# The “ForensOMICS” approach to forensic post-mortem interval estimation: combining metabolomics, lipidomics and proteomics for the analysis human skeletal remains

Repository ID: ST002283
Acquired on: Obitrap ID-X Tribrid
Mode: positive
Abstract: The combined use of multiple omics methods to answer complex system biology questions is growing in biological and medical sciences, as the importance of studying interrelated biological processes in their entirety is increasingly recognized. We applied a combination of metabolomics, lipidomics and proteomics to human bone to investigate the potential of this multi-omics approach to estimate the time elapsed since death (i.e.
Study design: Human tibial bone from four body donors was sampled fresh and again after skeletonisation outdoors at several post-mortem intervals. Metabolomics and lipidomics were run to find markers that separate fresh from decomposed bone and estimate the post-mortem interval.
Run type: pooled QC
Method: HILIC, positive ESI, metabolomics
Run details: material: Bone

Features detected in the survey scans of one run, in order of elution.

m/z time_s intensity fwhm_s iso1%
227.1382 156 2.8e5 3 -
351.2156 156 2.5e5 3 -
333.2048 156 2.5e5 3 -
275.1995 156 2.4e5 3 -
245.1123 156 2.4e5 3 -
239.1381 156 2.4e5 3 -
330.2013 156 2.3e5 3 -
146.9798 156 2.2e5 4 -
349.2576 156 2.2e5 3 -
312.1907 156 2.2e5 3 -
317.2100 156 2.0e5 4 -
309.2050 156 2.0e5 4 -
335.2205 156 1.9e5 4 -
355.1968 156 1.8e5 2 -
329.2313 156 1.8e5 3 -
269.1487 156 1.8e5 3 -
364.2683 156 1.8e5 3 -
385.2076 156 1.7e5 3 -
429.2697 156 1.6e5 3 -
246.1690 156 1.4e5 2 -
123.0436 156 1.4e5 3 -
362.2528 156 1.4e5 3 -
244.1534 156 1.4e5 2 -
300.1542 156 1.4e5 4 -
463.2540 156 1.4e5 3 -
347.2419 156 1.3e5 3 -
270.1440 156 1.3e5 4 -
312.1543 156 1.3e5 5 -
359.1911 156 1.2e5 2 -
291.1943 156 1.2e5 4 -
952.5692 156 1.2e5 2 -
142.0857 156 1.1e5 4 -
272.1483 156 1.1e5 3 -
452.2494 156 1.1e5 3 -
321.1800 156 1.1e5 2 -
758.5666 156 1.1e5 3 -
361.2365 156 1.0e5 3 -
277.2150 156 1.0e5 4 -
390.2842 156 9.5e4 3 -
187.1434 156 9.4e4 4 -
